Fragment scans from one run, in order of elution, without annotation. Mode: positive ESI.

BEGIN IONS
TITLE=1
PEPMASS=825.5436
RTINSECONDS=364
184.073 14
478.329 16
550.324 15
627.539 18
628.541 27
629.545 156
673.521 999
806.571 90
814.541 685
END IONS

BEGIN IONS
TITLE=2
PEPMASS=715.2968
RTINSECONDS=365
184.071 495
314.272 166
574.486 999
600.519 77
END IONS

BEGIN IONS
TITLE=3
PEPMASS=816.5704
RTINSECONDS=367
124.999 20
184.073 635
341.305 12
496.342 20
526.331 11
627.536 151
629.547 34
630.550 41
631.555 211
673.513 12
674.525 16
675.523 155
758.570 999
782.571 865
783.573 36
799.546 15
816.567 666
END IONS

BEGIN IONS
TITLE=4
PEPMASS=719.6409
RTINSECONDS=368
125.000 23
184.073 999
185.076 408
186.078 174
681.475 68
698.501 35
701.583 68
717.303 42
END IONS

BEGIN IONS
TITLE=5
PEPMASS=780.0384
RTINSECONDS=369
125.000 34
146.982 15
184.073 867
478.330 14
496.341 26
502.334 13
575.505 30
591.533 31
597.488 64
651.536 50
721.482 81
758.571 999
759.568 25
760.568 11
763.537 11
END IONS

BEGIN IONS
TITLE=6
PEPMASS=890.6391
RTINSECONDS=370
184.073 197
185.076 23
186.077 15
613.555 10
758.571 11
780.555 24
832.585 982
835.596 999
890.638 226
END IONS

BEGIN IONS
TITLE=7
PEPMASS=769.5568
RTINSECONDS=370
184.073 243
185.077 34
186.077 46
187.081 11
549.488 206
577.522 46
621.483 10
626.515 33
627.514 19
628.516 70
690.541 575
762.594 999
END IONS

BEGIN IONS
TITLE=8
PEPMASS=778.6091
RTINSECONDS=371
184.073 195
384.048 10
385.272 473
388.262 192
508.278 13
508.293 15
549.486 113
577.506 15
621.513 11
623.503 480
626.514 46
628.521 90
631.509 127
690.534 379
720.550 507
758.558 23
758.596 14
762.584 795
764.513 19
769.542 140
770.061 12
772.528 999
END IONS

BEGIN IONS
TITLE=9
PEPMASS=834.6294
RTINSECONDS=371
184.073 695
185.075 85
186.077 32
831.928 21
832.587 999
END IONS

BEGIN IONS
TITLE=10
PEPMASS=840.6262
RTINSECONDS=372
184.073 174
185.075 16
413.307 12
653.551 10
654.556 13
655.557 83
699.534 980
782.569 999
832.580 66
834.593 491
END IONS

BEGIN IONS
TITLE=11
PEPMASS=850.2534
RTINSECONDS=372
184.073 96
223.063 11
299.063 20
355.070 83
359.029 23
371.101 72
413.308 11
429.088 34
445.119 38
503.109 14
623.512 11
651.531 30
654.554 10
655.558 72
665.548 90
699.536 999
782.571 708
815.213 35
834.595 33
840.560 851
850.247 262
END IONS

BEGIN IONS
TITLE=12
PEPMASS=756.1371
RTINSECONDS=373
184.072 73
185.077 19
186.078 10
201.163 13
266.286 37
267.210 12
279.269 27
328.263 11
359.260 443
364.261 232
482.268 30
581.490 178
704.499 22
722.518 999
END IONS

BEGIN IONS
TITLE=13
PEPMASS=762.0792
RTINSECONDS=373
184.072 150
185.076 34
186.077 44
266.284 19
267.208 10
279.266 12
284.299 12
359.258 321
364.264 150
438.296 18
482.269 20
577.524 45
581.495 125
615.537 16
704.512 23
722.518 999
756.555 103
758.590 16
END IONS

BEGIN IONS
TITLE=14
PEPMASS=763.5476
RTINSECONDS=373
184.073 261
185.075 48
186.077 42
266.284 11
267.217 10
279.267 12
359.257 191
364.263 92
577.520 59
578.512 17
581.490 90
623.503 236
704.518 14
722.508 999
746.522 10
756.542 40
756.571 19
756.602 15
761.580 158
END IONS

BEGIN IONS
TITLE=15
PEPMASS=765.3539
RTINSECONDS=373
239.237 22
240.240 14
313.273 40
314.277 31
354.279 18
355.282 31
385.273 18
386.277 28
579.534 35
580.537 279
622.519 42
623.502 491
624.505 999
625.550 51
625.946 67
626.140 97
626.335 39
626.519 54
722.515 25
762.591 15
763.090 37
763.601 16
END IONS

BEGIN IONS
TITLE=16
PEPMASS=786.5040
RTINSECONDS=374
164.007 29
184.073 253
185.076 65
186.077 29
207.997 13
580.542 36
623.501 107
624.508 999
645.486 233
663.489 12
743.464 150
765.525 17
770.534 26
770.582 15
784.078 14
786.510 735
END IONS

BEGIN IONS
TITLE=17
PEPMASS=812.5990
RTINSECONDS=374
125.000 11
184.073 386
185.076 14
186.077 12
341.305 86
374.272 12
625.527 12
627.534 999
671.501 18
808.586 752
END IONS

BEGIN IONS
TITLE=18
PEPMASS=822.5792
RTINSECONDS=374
184.073 46
185.077 17
186.080 12
341.303 113
374.270 11
623.502 73
627.535 999
637.554 86
671.500 23
764.519 85
769.477 12
808.584 230
812.553 740
822.577 407
END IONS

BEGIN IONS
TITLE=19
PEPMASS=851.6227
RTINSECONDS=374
184.074 50
341.305 42
579.537 44
623.502 999
627.532 814
637.556 177
652.538 42
666.555 128
671.501 16
733.556 20
746.513 49
760.569 20
764.522 522
787.486 23
788.466 15
793.594 26
808.584 197
812.553 875
822.583 743
847.533 82
847.587 234
847.656 22
END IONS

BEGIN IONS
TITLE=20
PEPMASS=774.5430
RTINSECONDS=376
184.072 12
239.236 15
313.274 23
354.281 18
385.275 15
579.536 228
623.504 999
633.523 44
716.558 26
764.525 52
774.543 135
END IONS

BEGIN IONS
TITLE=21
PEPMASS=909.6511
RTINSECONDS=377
184.073 842
185.077 88
361.274 137
649.521 999
724.540 127
790.550 37
796.563 871
808.584 46
906.719 50
END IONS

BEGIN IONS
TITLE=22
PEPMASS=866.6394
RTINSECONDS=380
184.073 103
681.573 14
725.549 999
808.585 454
858.601 542
END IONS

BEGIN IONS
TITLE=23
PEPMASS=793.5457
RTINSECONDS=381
184.073 222
185.076 32
327.288 21
579.535 999
581.542 65
606.555 11
608.561 35
649.518 24
650.521 62
651.525 51
652.529 300
735.575 42
751.556 62
784.586 17
785.587 17
END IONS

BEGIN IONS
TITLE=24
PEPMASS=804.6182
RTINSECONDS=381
184.073 208
185.077 17
579.534 139
608.557 22
649.516 23
650.520 46
651.527 37
652.525 293
735.578 33
746.568 361
784.595 11
793.516 33
793.589 999
END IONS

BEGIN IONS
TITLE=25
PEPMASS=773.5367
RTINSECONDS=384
125.000 34
184.073 999
185.077 41
195.003 43
264.269 12
530.520 17
579.542 10
713.597 47
731.604 313
END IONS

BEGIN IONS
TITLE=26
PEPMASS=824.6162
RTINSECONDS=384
184.074 256
185.077 14
579.540 11
625.519 36
639.565 13
731.612 39
766.576 999
773.510 53
773.587 865
824.613 498
END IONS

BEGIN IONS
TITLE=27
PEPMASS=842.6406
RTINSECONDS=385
184.073 159
625.521 17
639.569 11
655.566 63
656.567 100
657.573 551
701.549 214
766.576 421
773.588 125
784.586 999
824.611 215
END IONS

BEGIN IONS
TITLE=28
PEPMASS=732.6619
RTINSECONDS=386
86.098 22
125.000 52
184.073 999
184.962 39
185.076 345
655.529 12
714.601 144
730.277 77
END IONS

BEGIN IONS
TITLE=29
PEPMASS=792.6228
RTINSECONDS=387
184.074 248
339.291 23
607.558 20
625.521 129
651.534 190
734.570 999
766.567 85
END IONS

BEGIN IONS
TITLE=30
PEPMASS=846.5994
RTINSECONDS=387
184.074 41
631.563 21
675.537 999
734.570 14
786.479 21
816.557 700
846.602 127
END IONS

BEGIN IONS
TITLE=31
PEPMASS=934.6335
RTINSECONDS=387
184.074 185
675.534 296
734.575 8
786.479 18
816.559 226
846.601 157
934.635 999
END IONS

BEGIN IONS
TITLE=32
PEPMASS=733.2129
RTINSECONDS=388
125.000 21
184.073 999
185.076 259
186.077 98
575.305 145
605.317 366
605.551 29
715.609 32
731.275 18
END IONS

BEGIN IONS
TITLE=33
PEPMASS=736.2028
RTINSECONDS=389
86.097 16
125.000 37
184.073 999
185.076 299
186.078 105
732.607 17
733.615 100
734.228 36
END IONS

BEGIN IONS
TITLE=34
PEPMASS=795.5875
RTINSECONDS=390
146.982 18
184.074 15
551.501 89
573.485 151
579.534 999
606.552 22
697.478 240
736.570 15
737.571 88
756.552 966
778.562 159
795.591 150
END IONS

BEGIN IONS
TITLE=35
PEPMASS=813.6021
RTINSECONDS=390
184.072 52
185.077 18
186.077 12
341.302 16
342.308 14
551.504 10
573.486 29
579.534 999
606.557 27
627.532 27
628.536 309
697.478 41
736.584 11
737.577 78
756.550 275
778.559 132
795.590 138
END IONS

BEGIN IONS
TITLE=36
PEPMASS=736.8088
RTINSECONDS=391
86.097 25
125.000 52
184.073 999
185.075 527
186.077 310
311.259 34
364.262 20
497.340 25
498.345 23
674.516 63
734.231 119
END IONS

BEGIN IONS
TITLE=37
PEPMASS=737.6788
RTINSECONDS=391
125.000 22
184.073 999
185.076 419
186.078 286
187.080 36
735.230 43
END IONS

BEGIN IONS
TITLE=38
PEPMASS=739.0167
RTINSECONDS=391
125.001 21
184.073 999
185.076 440
186.077 388
187.080 56
736.586 38
END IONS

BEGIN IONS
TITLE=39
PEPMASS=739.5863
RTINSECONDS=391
184.073 133
185.075 68
186.077 64
187.081 16
737.578 999
739.583 230
END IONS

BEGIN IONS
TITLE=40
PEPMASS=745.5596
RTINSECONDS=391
146.981 23
184.073 327
185.076 58
186.078 47
478.330 17
551.501 24
565.543 11
573.483 40
604.543 18
697.475 58
727.585 10
734.570 500
735.576 32
737.579 999
738.584 113
739.583 361
END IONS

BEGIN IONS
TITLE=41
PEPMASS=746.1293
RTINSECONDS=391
146.983 27
184.074 471
185.076 37
186.077 13
478.328 32
551.504 40
573.484 85
574.498 21
602.521 21
604.522 38
604.545 18
697.476 118
697.510 28
698.475 47
727.597 39
734.569 999
735.567 330
736.572 22
736.606 11
737.579 905
738.582 88
739.587 301
END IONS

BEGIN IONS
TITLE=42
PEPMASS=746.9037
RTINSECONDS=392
146.981 36
184.073 442
185.077 46
441.238 15
478.331 56
479.331 17
551.511 49
552.508 22
573.483 83
574.494 45
604.528 46
697.481 210
698.482 83
699.481 16
727.565 22
727.607 19
734.573 999
735.576 482
736.575 79
737.579 641
738.587 82
739.588 291
END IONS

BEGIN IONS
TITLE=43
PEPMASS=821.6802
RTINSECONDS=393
184.073 178
632.570 48
677.546 18
734.573 184
735.578 20
760.588 999
762.587 13
763.599 81
770.511 14
818.626 249
END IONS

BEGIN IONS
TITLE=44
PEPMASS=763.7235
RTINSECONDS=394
125.000 27
184.073 999
185.076 477
186.078 366
187.081 53
724.531 61
744.589 119
761.161 77
END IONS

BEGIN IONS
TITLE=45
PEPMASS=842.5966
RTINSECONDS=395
354.283 11
385.276 62
390.276 31
579.535 47
593.553 10
633.516 30
637.519 538
655.566 25
656.565 37
657.571 276
701.551 999
774.547 241
778.541 505
END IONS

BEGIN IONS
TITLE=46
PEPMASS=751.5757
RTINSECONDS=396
354.279 15
609.526 659
610.528 999
END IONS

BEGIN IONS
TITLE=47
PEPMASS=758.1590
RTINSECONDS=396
125.000 13
184.074 999
185.078 34
609.522 42
610.524 315
739.603 14
750.522 10
750.547 19
751.542 320
END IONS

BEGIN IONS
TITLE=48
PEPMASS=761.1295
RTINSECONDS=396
86.098 33
125.000 76
184.074 999
184.962 23
185.076 196
496.339 20
610.529 14
751.547 18
757.625 81
758.160 29
758.626 56
759.164 59
END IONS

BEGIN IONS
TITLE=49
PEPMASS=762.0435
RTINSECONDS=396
86.098 17
125.000 43
184.074 999
185.076 212
186.077 24
759.159 26
END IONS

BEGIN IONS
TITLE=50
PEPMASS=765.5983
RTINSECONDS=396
125.001 34
184.074 847
185.077 197
186.078 52
187.080 11
579.538 19
580.537 149
624.505 52
761.591 999
762.593 568
765.593 346
END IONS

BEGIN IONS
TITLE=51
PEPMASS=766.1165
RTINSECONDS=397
184.074 205
185.076 63
186.078 66
187.083 16
341.303 20
579.542 41
580.539 353
581.524 13
624.505 132
625.519 172
761.585 999
762.587 494
END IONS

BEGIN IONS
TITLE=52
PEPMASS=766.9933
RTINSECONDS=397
184.074 126
185.076 42
186.076 25
187.075 12
188.081 14
341.298 41
579.537 73
580.537 324
581.547 37
623.494 10
624.504 87
624.539 28
625.518 450
626.508 14
626.531 20
761.584 999
762.586 380
762.642 32
END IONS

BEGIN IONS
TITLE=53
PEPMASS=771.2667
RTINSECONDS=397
146.982 31
184.074 354
185.081 35
341.308 60
579.541 45
580.537 312
581.541 46
599.511 90
624.507 155
625.521 515
626.528 96
630.537 33
630.564 35
723.500 103
760.584 757
761.588 999
762.588 545
765.528 195
765.601 793
766.544 568
767.542 87
767.581 45
END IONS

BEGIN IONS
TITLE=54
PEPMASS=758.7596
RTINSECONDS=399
184.073 400
185.076 45
239.235 10
551.504 999
692.523 466
END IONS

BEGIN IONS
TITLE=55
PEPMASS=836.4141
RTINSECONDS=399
86.097 24
125.000 60
184.073 999
185.075 436
186.077 222
525.373 22
635.543 58
651.535 120
776.561 67
833.943 153
END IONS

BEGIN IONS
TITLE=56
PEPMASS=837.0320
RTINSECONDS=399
125.000 34
184.073 999
185.076 259
186.077 103
651.536 23
833.938 34
END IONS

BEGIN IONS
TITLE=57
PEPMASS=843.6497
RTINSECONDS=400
184.073 288
185.076 55
186.078 21
658.573 11
702.552 181
760.584 63
834.599 383
835.603 388
836.610 999
837.610 307
END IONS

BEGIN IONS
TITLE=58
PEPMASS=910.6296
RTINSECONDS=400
184.073 260
185.076 14
658.578 41
701.549 33
702.556 508
725.551 112
760.586 159
834.598 999
835.600 988
836.602 886
837.614 227
843.574 436
910.627 390
END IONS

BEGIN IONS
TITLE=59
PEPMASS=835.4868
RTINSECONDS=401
86.097 32
125.000 75
184.072 999
184.856 54
184.962 42
185.075 301
507.362 17
524.372 34
525.373 40
551.334 23
652.541 25
786.607 54
832.944 237
END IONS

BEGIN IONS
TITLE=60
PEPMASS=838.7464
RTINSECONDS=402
125.000 20
184.074 569
185.076 153
186.077 54
187.080 12
524.377 11
525.379 11
652.538 15
653.549 79
835.609 999
END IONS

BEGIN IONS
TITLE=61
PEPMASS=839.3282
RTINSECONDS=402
184.073 508
185.077 206
186.078 189
187.080 38
652.545 40
653.552 301
654.552 170
835.603 999
END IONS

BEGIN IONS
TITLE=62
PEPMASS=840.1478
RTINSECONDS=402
184.072 73
185.077 30
186.077 39
653.544 80
654.555 142
655.565 775
835.606 177
838.616 999
END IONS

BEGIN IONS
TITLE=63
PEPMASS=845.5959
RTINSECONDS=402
184.073 187
185.077 21
653.547 18
654.551 29
655.568 392
673.526 15
704.568 13
786.604 73
787.606 999
797.517 27
834.600 209
835.610 75
838.615 225
839.618 248
840.581 305
END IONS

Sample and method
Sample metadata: run type: pooled QC
Title: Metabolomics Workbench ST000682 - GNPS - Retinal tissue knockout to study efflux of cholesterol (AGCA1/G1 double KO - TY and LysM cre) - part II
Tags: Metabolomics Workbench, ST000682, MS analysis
